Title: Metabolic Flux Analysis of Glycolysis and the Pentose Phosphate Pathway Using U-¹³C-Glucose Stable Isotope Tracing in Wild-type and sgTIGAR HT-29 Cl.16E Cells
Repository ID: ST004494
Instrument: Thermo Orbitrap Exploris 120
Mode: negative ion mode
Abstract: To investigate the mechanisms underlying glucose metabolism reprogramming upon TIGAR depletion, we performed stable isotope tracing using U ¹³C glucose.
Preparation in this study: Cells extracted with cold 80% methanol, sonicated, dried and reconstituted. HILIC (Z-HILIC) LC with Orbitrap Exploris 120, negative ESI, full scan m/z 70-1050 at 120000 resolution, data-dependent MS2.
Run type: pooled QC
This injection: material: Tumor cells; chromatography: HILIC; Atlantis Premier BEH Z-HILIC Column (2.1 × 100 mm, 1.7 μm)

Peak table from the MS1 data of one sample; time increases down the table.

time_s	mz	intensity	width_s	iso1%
216	70.0299	2.6e5	3	-
216	334.0950	2.2e5	3	-
216	92.0128	1.7e5	10	-
216	88.0040	1.7e5	7	-
216	606.9925	1.4e5	3	-
216	247.0086	1.3e5	5	-
216	282.0334	1.2e6	5	-
216	130.0873	9.5e5	3	-
216	258.9210	6.1e5	5	-
216	174.8609	5.2e5	6	-
216	90.0277	3.7e5	8	-
216	96.9696	3.6e5	8	-
216	182.8566	3.4e5	5	-
216	223.0086	3.2e5	6	-
216	277.0736	3.2e5	5	-
216	339.0556	3.1e5	2	-
216	187.0419	2.3e5	5	-
216	293.0100	2.2e5	5	-
216	221.0123	1.8e5	5	-
216	357.0664	1.6e5	2	-
216	368.9933	1.3e5	4	-
216	223.0499	1.3e5	8	-
217	132.8864	9.1e5	6	-
217	156.9122	9.0e5	8	-
217	471.0790	7.4e5	3	25
217	441.1419	4.9e5	3	-
217	205.0524	4.2e5	6	-
217	146.8668	4.0e5	5	-
217	191.0197	4.0e5	6	-
217	116.9177	2.7e5	9	-
217	507.0559	2.7e5	3	-
217	161.8424	2.1e5	4	-
217	440.1452	1.5e5	4	-
217	147.0453	1.5e5	5	-
217	321.0451	1.4e5	2	-
217	117.9287	1.3e5	6	-
217	159.9391	1.3e5	4	-
217	211.0012	1.3e5	6	-
217	157.9082	1.1e6	5	-
217	278.9813	1.1e6	4	-
217	361.0070	1.0e6	3	-
217	180.8597	9.1e5	5	-
217	219.8454	6.7e5	3	-
217	177.8599	6.2e5	6	-
217	255.8224	5.6e5	2	-
217	158.9099	5.3e5	8	-
217	114.9206	5.2e5	12	-
217	257.8192	5.2e5	2	-
217	340.9111	4.7e5	3	-
217	470.0825	4.0e5	3	-
217	182.8615	4.0e5	5	-
217	195.9058	3.5e5	3	-
217	336.9138	3.2e5	2	-
217	263.0578	3.2e5	3	-
217	131.8900	3.1e5	4	-
217	159.9054	3.1e5	3	-
217	179.8605	3.0e5	6	-
217	203.0740	2.9e5	11	-
217	198.8089	2.8e5	4	-
217	229.1344	2.0e5	3	-
217	216.0818	1.9e5	10	-
217	180.8556	1.7e5	6	-
217	506.0586	1.4e5	3	-
217	160.9074	1.4e5	12	-
217	92.0254	1.3e5	14	-
217	266.8039	1.3e6	3	-
217	275.0539	1.2e6	4	8
217	116.9286	1.2e6	5	-
217	342.9119	9.6e5	3	-
217	226.0833	9.0e5	3	-
217	208.8453	7.5e5	4	-
217	239.0772	6.5e5	5	-
217	152.8837	6.4e5	4	-
217	178.8591	5.9e5	5	-
217	212.8393	5.1e5	3	-
217	339.9127	5.1e5	3	-
217	221.8425	5.1e5	2	-
217	326.7594	4.9e5	3	-
217	502.6324	4.7e5	2	-
217	338.9114	4.5e5	2	-
217	342.0830	4.5e5	2	-
217	272.7951	4.4e5	3	-
217	244.0937	4.2e5	2	-
217	201.1244	3.9e5	2	-
217	812.3936	3.8e5	2	-
217	341.9121	3.7e5	2	-
217	130.0509	3.5e5	7	-
217	516.6091	3.5e5	2	-
217	149.0457	3.1e5	12	-
217	504.6297	3.1e5	2	-
217	144.0314	3.1e5	7	-
217	344.9130	3.0e5	3	-
217	574.5680	2.9e5	2	-
217	154.8808	2.9e5	4	-
217	328.7565	2.9e5	3	-
217	534.5803	2.7e5	2	-
217	230.8012	2.7e5	2	-
217	462.6452	2.7e5	2	-
217	500.6352	2.6e5	2	-
217	170.8291	2.6e5	3	-
